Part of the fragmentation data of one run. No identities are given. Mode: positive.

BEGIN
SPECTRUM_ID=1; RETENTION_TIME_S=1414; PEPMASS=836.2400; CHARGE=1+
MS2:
357.1033;100 / 355.1194;51 / 356.1306;50 / 358.0598;36 / 359.1223;30 / 776.7169;19 / 283.0347;17 / 505.1285;17 / 281.0677;13 / 819.2883;13
END

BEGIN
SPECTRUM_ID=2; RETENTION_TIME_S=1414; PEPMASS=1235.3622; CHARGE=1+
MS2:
1186.7025;100 / 1187.5454;85 / 1201.4797;55 / 503.3129;46 / 429.1181;44 / 504.1835;37 / 965.0457;23 / 268.0580;22 / 1148.0686;22 / 1068.7964;21
END

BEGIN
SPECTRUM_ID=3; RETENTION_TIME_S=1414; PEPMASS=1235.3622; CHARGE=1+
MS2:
1186.4594;100 / 355.1323;65 / 429.2015;48 / 1185.6548;47 / 827.9343;27 / 652.4094;26 / 503.3174;24 / 1073.1377;24 / 811.5114;19 / 1199.9537;16
END

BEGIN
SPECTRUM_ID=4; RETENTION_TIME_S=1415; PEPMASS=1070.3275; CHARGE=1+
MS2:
355.0705;100 / 285.0103;53 / 341.0185;50 / 359.0289;49 / 281.0518;36 / 299.0629;29 / 149.0451;24 / 267.0000;19 / 225.0434;12 / 223.0640;8
END

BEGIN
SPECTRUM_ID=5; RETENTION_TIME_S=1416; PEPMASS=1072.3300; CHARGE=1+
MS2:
445.1229;100 / 371.0933;99 / 355.0846;82 / 341.0809;66 / 446.1427;65 / 373.0746;60 / 447.1746;59 / 429.1638;52 / 431.1724;44 / 357.1265;43
END

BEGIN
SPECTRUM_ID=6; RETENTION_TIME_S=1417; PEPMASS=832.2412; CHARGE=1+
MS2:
355.0709;100 / 221.0849;46 / 281.0516;40 / 299.0624;35 / 149.0452;29 / 415.0377;23 / 285.0100;22 / 341.0185;22 / 359.0293;20 / 225.0435;17
END

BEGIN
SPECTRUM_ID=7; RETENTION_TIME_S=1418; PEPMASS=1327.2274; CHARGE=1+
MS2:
1293.3080;100 / 1277.3851;97 / 1239.9259;93 / 1310.8904;55 / 1216.9338;55 / 960.8822;44 / 1226.0529;42 / 1279.4822;42 / 696.5219;41 / 995.5322;40
END

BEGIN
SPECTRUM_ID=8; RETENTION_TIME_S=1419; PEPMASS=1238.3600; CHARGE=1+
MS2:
1203.1624;100 / 1189.2041;68 / 1220.3766;53 / 1188.2056;37 / 1115.0708;23 / 1221.2123;19 / 431.1868;18 / 1205.1925;18 / 432.1340;17 / 1219.2655;16
END

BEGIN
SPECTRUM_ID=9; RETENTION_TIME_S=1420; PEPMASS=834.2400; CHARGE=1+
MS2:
355.0707;100 / 357.0684;66 / 221.0848;64 / 281.0518;48 / 149.0452;46 / 299.0623;40 / 356.0714;40 / 184.0739;35 / 417.0363;24 / 341.0180;23
END

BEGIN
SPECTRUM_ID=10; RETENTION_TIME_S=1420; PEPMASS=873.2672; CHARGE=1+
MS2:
813.8337;100 / 855.6950;48 / 843.1564;38 / 814.7893;34 / 854.9450;27 / 837.0446;20 / 820.6513;17 / 856.6158;17 / 858.9380;15 / 574.6387;15
END

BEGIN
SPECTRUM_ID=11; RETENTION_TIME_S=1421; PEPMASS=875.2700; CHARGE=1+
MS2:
815.7945;100 / 816.8171;77 / 845.4324;9 / 691.9254;9 / 184.1379;8 / 795.6609;7 / 601.4431;6 / 817.7639;6 / 849.1432;5 / 844.6110;5
END

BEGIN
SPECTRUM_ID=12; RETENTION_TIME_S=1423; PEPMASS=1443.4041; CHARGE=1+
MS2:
1409.2753;100 / 1408.4036;54 / 355.0357;47 / 429.1329;44 / 430.1825;25 / 1407.4221;22 / 503.1304;21 / 356.2218;16 / 504.0970;13 / 341.1034;11
END

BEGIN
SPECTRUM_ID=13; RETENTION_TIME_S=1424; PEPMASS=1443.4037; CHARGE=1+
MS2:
1408.4667;100 / 1407.1063;94 / 429.1620;91 / 355.2258;73 / 1407.8312;63 / 503.1475;44 / 430.0978;31 / 356.1956;22 / 341.0132;19 / 504.2318;13
END

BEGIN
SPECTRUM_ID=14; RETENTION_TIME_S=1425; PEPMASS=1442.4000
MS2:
1406.9769;100 / 429.1411;83 / 1407.6185;66 / 355.1043;56 / 503.1828;50 / 1405.9930;29 / 341.0758;29 / 651.2962;11 / 359.0369;11 / 1168.2660;10
END

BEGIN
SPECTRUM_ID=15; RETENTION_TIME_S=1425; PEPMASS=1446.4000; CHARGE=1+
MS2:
1411.0828;100 / 1410.0735;53 / 429.0160;29 / 430.9941;21 / 504.2193;16 / 355.0985;16 / 430.0153;14 / 357.0662;11 / 1394.2419;9 / 1411.7118;8
END

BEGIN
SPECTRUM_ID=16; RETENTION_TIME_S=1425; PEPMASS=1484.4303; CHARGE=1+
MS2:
1434.0226;100 / 1468.5688;59 / 637.1304;49 / 1470.4299;46 / 1469.4044;37 / 1397.3053;31 / 1395.1531;10
END

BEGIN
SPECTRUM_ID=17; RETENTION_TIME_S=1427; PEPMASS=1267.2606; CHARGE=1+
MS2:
1233.3292;100 / 1216.8939;58 / 1217.5383;52 / 823.7900;22 / 1250.1077;20 / 1232.5342;20 / 1161.1608;17 / 1181.0570;15 / 1180.1438;15 / 1129.2701;15
END

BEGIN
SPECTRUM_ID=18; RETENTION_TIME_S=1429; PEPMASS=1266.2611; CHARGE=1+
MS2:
1232.2397;100 / 1216.2292;93 / 1231.4242;50 / 1178.8531;33 / 1160.2202;25 / 1215.3492;17 / 1179.9717;15 / 1144.2762;14 / 942.7068;13 / 1252.9518;13
END

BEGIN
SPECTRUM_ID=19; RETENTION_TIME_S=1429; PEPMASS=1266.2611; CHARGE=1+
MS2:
1215.2000;100 / 1231.2668;75 / 1159.0679;40 / 1178.2206;35 / 1127.1649;25 / 1203.3188;20 / 823.7908;20 / 1233.1382;16 / 1039.6750;15 / 1206.0432;15
END

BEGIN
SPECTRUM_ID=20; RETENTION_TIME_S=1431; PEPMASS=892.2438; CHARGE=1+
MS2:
355.0710;100 / 341.0188;76 / 359.0292;68 / 221.0850;63 / 281.0517;44 / 149.0453;42 / 299.0625;36 / 225.0435;36 / 429.0895;32 / 285.0102;30
END

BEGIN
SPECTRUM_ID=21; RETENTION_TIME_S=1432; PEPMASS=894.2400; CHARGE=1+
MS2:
355.0709;100 / 221.0847;82 / 341.0184;75 / 359.0292;68 / 149.0451;66 / 225.0434;57 / 357.0688;57 / 281.0516;54 / 299.0625;47 / 356.0720;45
END

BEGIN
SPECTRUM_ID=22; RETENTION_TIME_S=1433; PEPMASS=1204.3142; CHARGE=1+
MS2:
445.1288;100 / 371.1087;87 / 355.1367;86 / 429.1590;65 / 446.1406;57 / 1116.9719;57 / 372.0980;52 / 341.0291;42 / 1117.9938;40 / 519.1182;39
END

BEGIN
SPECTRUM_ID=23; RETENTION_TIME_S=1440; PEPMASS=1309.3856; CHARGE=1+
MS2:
1261.3147;100 / 1275.2448;44 / 355.1313;35 / 1222.1689;29 / 429.1206;23 / 503.1716;23 / 1260.3279;22 / 504.1564;15 / 430.1810;14 / 357.1272;13
END

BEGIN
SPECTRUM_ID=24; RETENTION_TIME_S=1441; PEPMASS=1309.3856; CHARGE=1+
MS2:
1260.4907;100 / 429.1214;85 / 1259.7974;77 / 1221.1957;72 / 355.0702;70 / 503.1705;49 / 430.1348;49 / 1274.3894;45 / 1258.9752;37 / 356.1769;31
END

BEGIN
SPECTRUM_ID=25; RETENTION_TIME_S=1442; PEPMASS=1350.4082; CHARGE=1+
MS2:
1263.3884;100 / 1109.6815;83 / 946.8104;65 / 1189.3887;51 / 1315.9354;48 / 1324.4353;45 / 1222.8904;42 / 855.8560;42 / 1289.1903;38 / 1247.1796;37
END

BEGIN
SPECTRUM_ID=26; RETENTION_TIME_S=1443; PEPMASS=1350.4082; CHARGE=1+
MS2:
1100.3680;100 / 1262.3721;92 / 1188.2107;62 / 837.9218;45 / 918.7156;40 / 1290.9513;40 / 905.2748;35 / 1214.4980;34 / 981.9210;33 / 1079.9115;32
END

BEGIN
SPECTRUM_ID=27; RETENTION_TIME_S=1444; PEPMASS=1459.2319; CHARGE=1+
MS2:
1323.2329;100 / 1425.2721;66 / 1411.2809;46 / 1337.2511;36 / 1262.7465;36 / 1371.1621;32 / 1322.6213;32 / 984.1279;24 / 1442.3955;22 / 1247.8741;21
END

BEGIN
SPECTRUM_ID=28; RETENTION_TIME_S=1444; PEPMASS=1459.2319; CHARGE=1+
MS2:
1336.1987;100 / 1424.2450;45 / 1352.2070;44 / 1410.1686;42 / 1322.1545;36 / 1335.3374;30 / 1248.1616;21 / 1442.2604;19 / 1426.0939;19 / 1351.4697;16
END

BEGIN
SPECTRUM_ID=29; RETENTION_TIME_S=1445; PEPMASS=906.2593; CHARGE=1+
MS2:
355.0709;100 / 341.0187;72 / 221.0849;65 / 359.0292;64 / 281.0517;43 / 149.0452;43 / 225.0435;35 / 299.0624;35 / 429.0896;31 / 285.0101;25
END

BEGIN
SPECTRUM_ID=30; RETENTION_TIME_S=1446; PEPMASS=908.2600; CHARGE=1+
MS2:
355.0708;100 / 221.0848;88 / 341.0184;73 / 149.0452;72 / 359.0292;67 / 281.0515;53 / 357.0685;49 / 225.0435;48 / 299.0623;45 / 356.0713;42
END

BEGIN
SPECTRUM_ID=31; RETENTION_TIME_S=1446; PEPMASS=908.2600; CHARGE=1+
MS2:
429.0894;100 / 431.0978;92 / 430.1085;66 / 355.0768;60 / 357.0742;39 / 356.0659;33 / 341.0390;22 / 891.3183;15 / 281.0455;13 / 342.0503;11
END

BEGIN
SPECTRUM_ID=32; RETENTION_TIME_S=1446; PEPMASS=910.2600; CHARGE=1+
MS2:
357.0685;100 / 221.0848;94 / 149.0452;81 / 355.0706;71 / 343.0165;70 / 361.0272;62 / 356.0713;59 / 342.0185;51 / 359.0306;51 / 341.0181;50
END

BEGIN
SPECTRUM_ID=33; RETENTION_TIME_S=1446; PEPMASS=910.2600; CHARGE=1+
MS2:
431.0920;100 / 430.1213;55 / 432.0786;48 / 429.1123;47 / 357.0784;44 / 433.0711;33 / 356.0629;32 / 355.0695;30 / 358.0747;17 / 343.0002;16
END

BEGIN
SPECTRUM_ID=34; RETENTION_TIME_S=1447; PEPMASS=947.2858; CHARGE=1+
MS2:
929.3137;100 / 864.7603;45 / 911.7690;33 / 920.8126;29 / 825.6025;26 / 833.4238;26 / 551.7050;25 / 930.9896;24 / 938.4550;24 / 678.1716;23
END

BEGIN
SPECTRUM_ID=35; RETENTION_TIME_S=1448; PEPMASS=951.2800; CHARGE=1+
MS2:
933.2163;100 / 729.0411;100 / 911.6154;99 / 936.6401;82 / 792.7698;78 / 535.0211;73 / 891.0104;61 / 930.5140;59 / 937.9292;58 / 863.8806;57
END

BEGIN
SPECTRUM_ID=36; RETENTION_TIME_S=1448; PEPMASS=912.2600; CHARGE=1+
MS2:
431.1183;100 / 433.1081;94 / 432.1288;91 / 357.0890;61 / 430.1855;45 / 358.1100;41 / 359.0920;39 / 434.0975;36 / 356.0936;30 / 429.1263;27
END

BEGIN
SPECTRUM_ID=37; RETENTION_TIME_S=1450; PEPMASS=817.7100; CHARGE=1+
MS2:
184.1135;100 / 185.0634;23 / 799.8391;22 / 186.0510;8 / 798.8456;8
END

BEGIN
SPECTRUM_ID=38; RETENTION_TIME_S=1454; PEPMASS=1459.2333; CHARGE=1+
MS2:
1411.1676;100 / 1337.2362;75 / 1323.2231;43 / 1353.2355;27 / 1425.1985;22 / 1249.1956;22 / 1443.1948;19 / 1175.4619;18 / 1351.7358;16 / 1208.9314;15
END

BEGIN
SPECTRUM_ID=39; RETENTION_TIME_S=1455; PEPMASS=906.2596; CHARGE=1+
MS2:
355.0707;100 / 341.0185;75 / 221.0848;68 / 359.0291;66 / 281.0515;49 / 149.0452;45 / 299.0622;37 / 225.0435;37 / 429.0894;33 / 285.0101;28
END

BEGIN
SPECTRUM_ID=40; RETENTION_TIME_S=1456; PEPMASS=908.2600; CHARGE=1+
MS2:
355.0709;100 / 221.0849;98 / 341.0188;90 / 149.0452;79 / 359.0288;70 / 357.0684;62 / 356.0710;55 / 225.0436;52 / 281.0517;51 / 299.0623;47
END

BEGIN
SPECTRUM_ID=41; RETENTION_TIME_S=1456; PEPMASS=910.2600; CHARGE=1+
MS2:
431.0945;100 / 432.0854;50 / 430.0772;49 / 357.0782;41 / 429.1250;38 / 433.1462;35 / 355.1062;31 / 356.2264;23 / 358.0640;21 / 893.4030;16
END

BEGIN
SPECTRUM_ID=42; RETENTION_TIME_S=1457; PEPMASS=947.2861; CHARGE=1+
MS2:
815.8298;100 / 837.7711;80 / 929.7797;62 / 928.7324;34 / 920.8319;27 / 907.7565;27 / 709.6089;27 / 911.8209;25 / 606.5712;21 / 708.4283;20
END

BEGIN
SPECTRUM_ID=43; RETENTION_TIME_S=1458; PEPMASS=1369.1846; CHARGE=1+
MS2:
1337.1112;100 / 1353.2385;11 / 1249.2094;11 / 1248.3660;3 / 1352.1094;2 / 1337.9459;2
END

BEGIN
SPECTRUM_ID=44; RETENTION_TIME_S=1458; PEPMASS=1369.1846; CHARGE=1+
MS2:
1336.0227;100 / 1351.9576;13 / 1248.2256;12 / 1247.4272;3 / 1336.9475;2
END

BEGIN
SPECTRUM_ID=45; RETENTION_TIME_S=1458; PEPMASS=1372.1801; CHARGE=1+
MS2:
1339.0458;100 / 1355.0930;12 / 1251.1377;11 / 1339.8822;2 / 1265.0906;2 / 1250.1215;2
END

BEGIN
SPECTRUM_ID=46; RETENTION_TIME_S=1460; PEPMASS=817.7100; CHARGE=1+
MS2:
184.0726;100 / 185.0650;29 / 799.8354;28 / 186.0726;9
END

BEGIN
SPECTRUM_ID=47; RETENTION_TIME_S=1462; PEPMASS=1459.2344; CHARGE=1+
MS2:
1336.1948;100 / 1322.0361;64 / 1410.1157;63 / 1335.5538;59 / 1351.9093;36 / 1424.1807;33 / 1248.0352;26 / 1234.0792;17 / 1426.0490;15 / 1423.4912;11
END

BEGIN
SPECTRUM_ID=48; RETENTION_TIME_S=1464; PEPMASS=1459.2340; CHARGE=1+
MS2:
1338.1859;100 / 1412.0179;100 / 1426.0521;78 / 1324.1073;78 / 1236.1775;75 / 1323.1162;47 / 1249.9178;43 / 1248.9834;36 / 1353.9984;31 / 1160.6213;23
END

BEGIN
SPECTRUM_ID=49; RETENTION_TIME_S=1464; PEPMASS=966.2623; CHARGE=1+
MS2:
281.0516;100 / 149.0452;90 / 221.0849;88 / 341.0186;86 / 355.0709;86 / 299.0623;80 / 359.0293;75 / 225.0434;57 / 356.0713;42 / 342.0190;41
END

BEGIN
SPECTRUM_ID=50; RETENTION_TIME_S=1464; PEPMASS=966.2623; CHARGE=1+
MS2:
281.0515;100 / 341.0186;96 / 355.0707;93 / 221.0848;87 / 299.0623;82 / 359.0291;81 / 149.0452;75 / 225.0434;55 / 415.0375;47 / 285.0101;34
END

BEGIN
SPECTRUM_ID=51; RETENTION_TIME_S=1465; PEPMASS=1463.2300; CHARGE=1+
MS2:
1428.0305;100 / 1414.0957;82 / 1326.1989;65 / 1340.2137;63 / 1339.5050;29 / 1252.0950;25 / 1355.9590;23 / 1325.0189;21 / 1413.2065;18 / 1251.0145;17
END

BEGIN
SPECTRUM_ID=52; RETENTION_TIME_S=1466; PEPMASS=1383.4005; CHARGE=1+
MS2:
1335.3254;100 / 355.1270;60 / 1334.3538;46 / 430.1392;36 / 429.1018;30 / 356.1028;26 / 504.1753;23 / 341.0659;21 / 1333.5018;17 / 503.2249;17
END

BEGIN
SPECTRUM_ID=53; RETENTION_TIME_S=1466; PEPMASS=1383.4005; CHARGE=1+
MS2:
1334.4172;100 / 429.1694;45 / 1348.1925;39 / 1333.2644;34 / 504.2585;27 / 355.1691;23 / 503.1860;19 / 430.0938;16 / 1295.1613;13 / 1318.2781;10
END

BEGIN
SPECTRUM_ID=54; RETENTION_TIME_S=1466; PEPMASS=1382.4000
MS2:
1333.1595;100 / 429.0713;22 / 355.0847;22 / 503.1297;22 / 341.0335;19 / 1331.7429;17 / 577.2672;12 / 325.1284;9 / 1294.1206;9 / 1347.3928;8
END

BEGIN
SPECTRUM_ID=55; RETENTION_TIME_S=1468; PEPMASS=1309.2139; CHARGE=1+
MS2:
1277.1790;100 / 1189.2118;19 / 1293.2373;13 / 1275.8276;4 / 1188.2527;3 / 1292.2439;3 / 1115.2003;3 / 1101.2303;3 / 1277.9446;3
END

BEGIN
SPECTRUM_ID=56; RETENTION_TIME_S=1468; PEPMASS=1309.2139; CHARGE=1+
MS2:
1276.2137;100 / 1188.2102;17 / 1292.2662;16 / 1187.5331;6 / 1114.2557;4 / 1291.6149;3 / 1100.1935;3 / 1274.7064;2
END

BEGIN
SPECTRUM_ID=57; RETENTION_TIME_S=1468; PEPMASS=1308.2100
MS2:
1275.0720;100 / 1187.0840;25 / 1291.1796;17 / 1113.0944;5 / 1099.0905;4 / 1290.5337;4 / 1275.8759;2
END

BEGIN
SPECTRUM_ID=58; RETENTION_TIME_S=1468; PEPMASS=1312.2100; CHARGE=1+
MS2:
1279.2529;100 / 1191.1661;26 / 1278.5618;23 / 1295.1132;21 / 1190.2427;8 / 1277.7217;4 / 1103.1819;4 / 1117.1179;4 / 1189.0477;4 / 1205.2687;2
END

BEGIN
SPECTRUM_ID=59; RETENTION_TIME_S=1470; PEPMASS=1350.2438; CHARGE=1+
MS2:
1263.2928;100 / 1350.2595;80 / 1335.5200;65 / 1175.1462;63 / 1262.5283;50 / 1293.2937;42 / 1233.0542;27 / 1294.1169;25 / 975.2800;25 / 887.7482;24
END

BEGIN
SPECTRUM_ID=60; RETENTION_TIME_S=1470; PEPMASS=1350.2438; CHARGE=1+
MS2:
1262.2755;100 / 1333.2676;80 / 1128.1478;55 / 1290.3455;51 / 1188.1803;43 / 1291.5531;42 / 1261.3561;41 / 854.9987;32 / 1174.3635;32 / 1266.1865;30
END

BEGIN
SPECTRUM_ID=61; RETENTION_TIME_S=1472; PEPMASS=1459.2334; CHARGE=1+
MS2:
1323.1785;100 / 1337.2111;91 / 1425.0670;73 / 1411.0209;70 / 1235.0487;50 / 1248.8950;39 / 1322.4288;17 / 1442.7455;16 / 1427.3621;16 / 1443.5565;15
END

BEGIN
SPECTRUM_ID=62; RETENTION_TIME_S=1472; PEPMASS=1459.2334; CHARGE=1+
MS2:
1336.2736;100 / 1335.5814;48 / 1352.1304;43 / 1410.2244;41 / 1322.0671;41 / 1424.2208;37 / 1248.1527;22 / 1441.9917;21 / 1351.3478;15 / 1234.0482;11
END

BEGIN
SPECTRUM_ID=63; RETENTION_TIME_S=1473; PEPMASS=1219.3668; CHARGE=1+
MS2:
355.0344;100 / 429.2069;59 / 371.1723;59 / 445.2275;39 / 340.9420;36 / 357.0915;31 / 503.1402;30 / 446.3317;30 / 356.1283;28 / 1202.3621;20
END

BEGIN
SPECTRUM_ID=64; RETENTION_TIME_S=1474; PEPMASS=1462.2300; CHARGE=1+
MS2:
1427.3348;100 / 1413.2588;58 / 1325.3778;47 / 1237.2233;32 / 1341.3274;20 / 1339.1869;19 / 1161.3464;18 / 1338.5193;17 / 1429.3024;17 / 1445.2606;14
END

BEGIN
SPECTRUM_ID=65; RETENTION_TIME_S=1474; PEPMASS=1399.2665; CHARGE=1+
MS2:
1277.1565;100 / 1292.9286;48 / 1276.4788;33 / 1351.2083;26 / 1189.0950;25 / 1263.1316;16 / 1203.1484;9 / 1175.2256;9 / 1365.2971;8 / 1188.2231;8
END

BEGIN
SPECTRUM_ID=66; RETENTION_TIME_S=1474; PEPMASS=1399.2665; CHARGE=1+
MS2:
1276.2041;100 / 1292.2394;43 / 1188.2013;30 / 1275.3359;29 / 1262.1707;19 / 1350.2267;17 / 1291.4485;13 / 1187.2157;10 / 1349.5520;8 / 1174.2013;7
END

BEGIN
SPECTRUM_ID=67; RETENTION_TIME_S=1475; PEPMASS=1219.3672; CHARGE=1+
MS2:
371.1438;100 / 445.2585;75 / 429.2275;69 / 355.1066;62 / 446.2033;59 / 341.0850;48 / 1131.4905;36 / 356.1047;30 / 430.2343;27 / 519.2551;27
END

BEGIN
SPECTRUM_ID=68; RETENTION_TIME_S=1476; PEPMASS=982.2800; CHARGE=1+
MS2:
281.0514;100 / 221.0849;98 / 149.0452;96 / 341.0184;82 / 299.0622;81 / 355.0710;77 / 359.0291;67 / 225.0435;64 / 357.0684;38 / 239.0954;37
END

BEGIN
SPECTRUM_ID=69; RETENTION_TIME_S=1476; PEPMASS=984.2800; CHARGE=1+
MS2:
149.0452;100 / 221.0847;87 / 281.0516;77 / 357.0682;69 / 225.0434;62 / 299.0623;59 / 343.0161;58 / 355.0708;54 / 283.0488;52 / 341.0186;50
END

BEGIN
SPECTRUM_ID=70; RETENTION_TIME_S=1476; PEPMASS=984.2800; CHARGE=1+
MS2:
431.0903;100 / 505.1074;89 / 430.1145;57 / 429.1005;55 / 281.0395;55 / 506.1014;49 / 283.0553;45 / 432.0857;45 / 357.0459;44 / 504.0941;41
END

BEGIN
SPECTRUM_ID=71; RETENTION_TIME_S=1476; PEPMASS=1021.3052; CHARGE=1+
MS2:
663.7791;100 / 851.7103;96 / 961.9958;95 / 1002.7444;90 / 936.7223;85 / 983.5230;71 / 1007.6793;68 / 838.8143;50 / 985.7739;48 / 576.8796;45
END

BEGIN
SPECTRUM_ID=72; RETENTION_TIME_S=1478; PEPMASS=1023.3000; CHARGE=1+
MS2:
980.8994;100 / 977.8932;63 / 964.1702;62 / 493.3373;42 / 721.7503;38 / 285.3517;31 / 974.7065;30 / 894.6336;27 / 984.7551;21 / 599.2785;16
END

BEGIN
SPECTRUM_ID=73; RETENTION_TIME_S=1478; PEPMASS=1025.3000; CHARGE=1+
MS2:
1007.2028;100 / 965.5537;93 / 995.8835;79 / 1008.7158;78 / 1007.8140;67 / 937.0259;67 / 990.8044;56 / 1000.3259;56 / 857.5060;56 / 981.7013;54
END

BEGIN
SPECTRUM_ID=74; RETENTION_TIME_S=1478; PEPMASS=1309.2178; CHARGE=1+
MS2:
1277.4073;100 / 1293.3688;77 / 1189.2698;59 / 1292.5642;25 / 1276.7836;19 / 1275.9634;18 / 1188.5409;15 / 1101.2708;14 / 1203.0897;8 / 1115.3080;7
END

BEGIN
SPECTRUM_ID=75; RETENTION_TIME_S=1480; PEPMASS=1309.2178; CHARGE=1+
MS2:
1276.0529;100 / 1292.0459;61 / 1188.1548;56 / 1187.3505;13 / 1100.1801;9 / 1202.2388;8 / 1221.0413;8 / 1026.0886;6 / 1114.0966;6 / 1276.8958;5
END

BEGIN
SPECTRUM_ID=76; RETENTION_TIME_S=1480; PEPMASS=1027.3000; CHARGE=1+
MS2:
281.0512;100 / 341.0165;91 / 149.0455;77 / 355.0706;76 / 299.0624;73 / 221.0852;68 / 359.0338;67 / 225.0447;58 / 850.8529;57 / 581.9676;35
END

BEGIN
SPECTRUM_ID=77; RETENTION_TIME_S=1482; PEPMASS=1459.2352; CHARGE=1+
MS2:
1424.8195;100 / 1337.0867;80 / 1411.1277;34 / 1323.0393;32 / 1335.8905;31 / 1378.3954;30 / 1353.5098;28 / 1425.6422;25 / 1249.1211;23 / 1442.2959;19
END

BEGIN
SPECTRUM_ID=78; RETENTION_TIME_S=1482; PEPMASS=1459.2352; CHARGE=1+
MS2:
1336.1414;100 / 1424.1624;48 / 1351.9114;37 / 1335.4399;26 / 1410.1327;22 / 1321.8771;22 / 1248.1011;19 / 1262.2648;16 / 1423.4365;12 / 1442.1256;11
END

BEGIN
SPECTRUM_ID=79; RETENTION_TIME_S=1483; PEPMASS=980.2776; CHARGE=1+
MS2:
281.0515;100 / 355.0706;95 / 341.0184;94 / 221.0848;92 / 359.0291;86 / 299.0623;86 / 149.0452;84 / 225.0433;65 / 415.0372;50 / 285.0102;36
END

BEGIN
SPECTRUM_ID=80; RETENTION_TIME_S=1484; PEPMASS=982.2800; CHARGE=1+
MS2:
221.0849;100 / 149.0451;99 / 281.0516;92 / 355.0708;76 / 299.0622;74 / 341.0181;74 / 359.0292;65 / 225.0434;58 / 239.0948;38 / 415.0372;36
END

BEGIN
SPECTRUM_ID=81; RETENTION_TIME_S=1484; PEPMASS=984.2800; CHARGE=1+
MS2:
431.0707;100 / 505.0829;77 / 357.1139;48 / 430.0851;45 / 429.0998;44 / 432.1065;39 / 283.0726;39 / 281.0222;37 / 504.1385;37 / 507.1307;34
END

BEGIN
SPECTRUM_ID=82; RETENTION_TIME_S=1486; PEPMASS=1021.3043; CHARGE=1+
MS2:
996.7763;100 / 1003.4224;94 / 851.7921;70 / 979.5342;67 / 992.6382;66 / 984.8081;61 / 765.9307;60 / 1004.2114;58 / 1000.7624;57 / 985.6225;54
END

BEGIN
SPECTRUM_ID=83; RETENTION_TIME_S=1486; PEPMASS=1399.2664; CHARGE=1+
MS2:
1277.1537;100 / 1293.2449;39 / 1189.0938;20 / 1365.3320;14 / 1263.2982;14 / 1292.3538;13 / 1351.3831;11 / 1275.7831;7 / 1350.6580;7 / 1262.6465;5
END

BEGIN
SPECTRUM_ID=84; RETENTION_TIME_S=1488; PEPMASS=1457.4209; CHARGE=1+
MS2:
1408.1265;100 / 355.0673;50 / 429.0706;47 / 1422.3628;29 / 503.1648;26 / 1406.8141;26 / 430.1956;23 / 504.2882;17 / 1408.8218;15 / 371.1758;11
END

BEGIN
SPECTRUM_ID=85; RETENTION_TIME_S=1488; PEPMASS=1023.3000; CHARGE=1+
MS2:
903.9581;100 / 979.7923;86 / 964.8682;80 / 1005.9622;68 / 978.6914;54 / 999.8486;45 / 995.8815;44 / 904.8297;43 / 717.6000;43 / 963.7181;43
END

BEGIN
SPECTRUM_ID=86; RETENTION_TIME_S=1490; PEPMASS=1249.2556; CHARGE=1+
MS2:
1217.3333;100 / 1201.2784;38 / 1129.2701;31 / 1233.3691;29 / 1216.5139;23 / 1128.4437;8 / 1041.2002;8 / 1143.3087;7 / 1055.3053;6 / 1232.1697;4
END

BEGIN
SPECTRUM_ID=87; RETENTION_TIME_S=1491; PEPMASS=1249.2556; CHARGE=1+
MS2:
1216.2974;100 / 1128.2355;34 / 1232.2891;24 / 1200.5184;23 / 1215.6696;19 / 1199.5602;8 / 1142.3385;8 / 1231.5212;7 / 1054.2750;7 / 1040.2004;6
END

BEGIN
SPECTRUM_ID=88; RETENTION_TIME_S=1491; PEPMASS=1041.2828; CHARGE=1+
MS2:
355.0705;100 / 221.0850;89 / 281.0515;79 / 149.0452;71 / 299.0621;67 / 225.0437;54 / 341.0178;46 / 356.0704;41 / 285.0097;41 / 359.0287;40
END

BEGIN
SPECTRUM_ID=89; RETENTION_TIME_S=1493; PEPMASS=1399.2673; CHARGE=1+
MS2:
1276.1379;100 / 1292.0653;41 / 1275.4679;30 / 1188.1071;24 / 1363.9203;23 / 1262.0271;19 / 1350.1487;17 / 1291.2659;10 / 1174.0465;9 / 1274.5353;9
END

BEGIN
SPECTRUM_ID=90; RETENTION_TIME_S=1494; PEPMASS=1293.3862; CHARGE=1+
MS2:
445.2398;100 / 658.7369;98 / 371.0657;98 / 429.1788;82 / 355.1467;67 / 430.1137;54 / 447.1716;48 / 341.1122;43 / 356.1198;42 / 372.1746;40
END

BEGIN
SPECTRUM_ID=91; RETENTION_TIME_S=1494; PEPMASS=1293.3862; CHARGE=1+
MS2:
355.1368;100 / 371.1903;84 / 445.0111;82 / 446.1680;79 / 429.1050;49 / 372.1364;39 / 430.1914;36 / 356.1207;26 / 281.0098;23 / 341.0091;23
END

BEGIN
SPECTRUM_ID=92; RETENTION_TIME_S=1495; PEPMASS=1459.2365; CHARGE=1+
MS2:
1336.3118;100 / 1352.3571;79 / 1335.6865;73 / 1351.4800;37 / 1424.2769;30 / 1248.2114;20 / 1370.7024;15 / 1410.2776;14 / 1442.4154;11 / 1423.2902;9
END

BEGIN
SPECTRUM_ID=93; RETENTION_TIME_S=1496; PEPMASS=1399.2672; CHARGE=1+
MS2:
1278.2953;100 / 1277.6006;54 / 1294.4037;38 / 1293.7456;29 / 1366.3567;24 / 1352.3765;23 / 1190.2600;20 / 1264.3234;13 / 1384.3179;10 / 1189.4734;10
END

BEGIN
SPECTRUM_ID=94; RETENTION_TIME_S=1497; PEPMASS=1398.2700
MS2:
1275.1781;100 / 1291.1049;41 / 1187.0100;23 / 1274.2311;16 / 1363.2667;16 / 1349.0475;16 / 1261.0935;12 / 1310.1559;8 / 1173.1283;7 / 1290.4253;7
END

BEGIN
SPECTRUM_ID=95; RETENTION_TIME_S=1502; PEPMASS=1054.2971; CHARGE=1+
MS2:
355.0708;100 / 221.0848;97 / 149.0451;95 / 281.0516;92 / 299.0622;78 / 225.0432;75 / 341.0182;69 / 356.0712;61 / 359.0296;58 / 285.0103;55
END

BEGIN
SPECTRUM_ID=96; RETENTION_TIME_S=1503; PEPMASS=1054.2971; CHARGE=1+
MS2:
355.0707;100 / 221.0848;83 / 281.0515;72 / 299.0622;59 / 149.0451;59 / 341.0186;52 / 359.0292;49 / 225.0434;45 / 285.0100;35 / 415.0375;32
END

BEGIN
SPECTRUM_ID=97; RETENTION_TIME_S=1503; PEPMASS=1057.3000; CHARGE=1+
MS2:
221.0848;100 / 355.0709;91 / 149.0451;90 / 281.0516;76 / 299.0622;62 / 225.0434;58 / 356.0712;55 / 359.0293;46 / 357.0682;45 / 341.0180;44
END

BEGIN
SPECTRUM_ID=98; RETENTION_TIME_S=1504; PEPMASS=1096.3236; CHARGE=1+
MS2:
1077.8262;100 / 1088.6030;74 / 1078.8152;62 / 896.1327;57 / 1080.0497;52 / 1039.6847;51 / 823.9175;44 / 503.2219;40 / 429.0419;39 / 951.0901;39
END

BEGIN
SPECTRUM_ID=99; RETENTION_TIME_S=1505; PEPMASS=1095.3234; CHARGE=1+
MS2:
1077.1826;100 / 1092.7837;59 / 942.9891;59 / 1078.3060;46 / 1061.0162;44 / 1059.9170;43 / 1075.9457;39 / 841.7656;33 / 1066.9858;33 / 869.6727;30
END

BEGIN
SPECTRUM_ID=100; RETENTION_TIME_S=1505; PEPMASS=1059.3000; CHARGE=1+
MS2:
149.0452;100 / 221.0850;98 / 357.0685;83 / 281.0515;70 / 356.0711;68 / 225.0435;64 / 355.0711;64 / 299.0627;60 / 283.0490;54 / 343.0168;50
END

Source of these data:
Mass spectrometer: LTQ Velos ETD
Preparation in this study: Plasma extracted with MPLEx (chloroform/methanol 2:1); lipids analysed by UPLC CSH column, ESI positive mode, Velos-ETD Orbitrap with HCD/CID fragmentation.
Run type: pooled QC
Method: LC-MS/MS lipidomics, positive mode
Dataset: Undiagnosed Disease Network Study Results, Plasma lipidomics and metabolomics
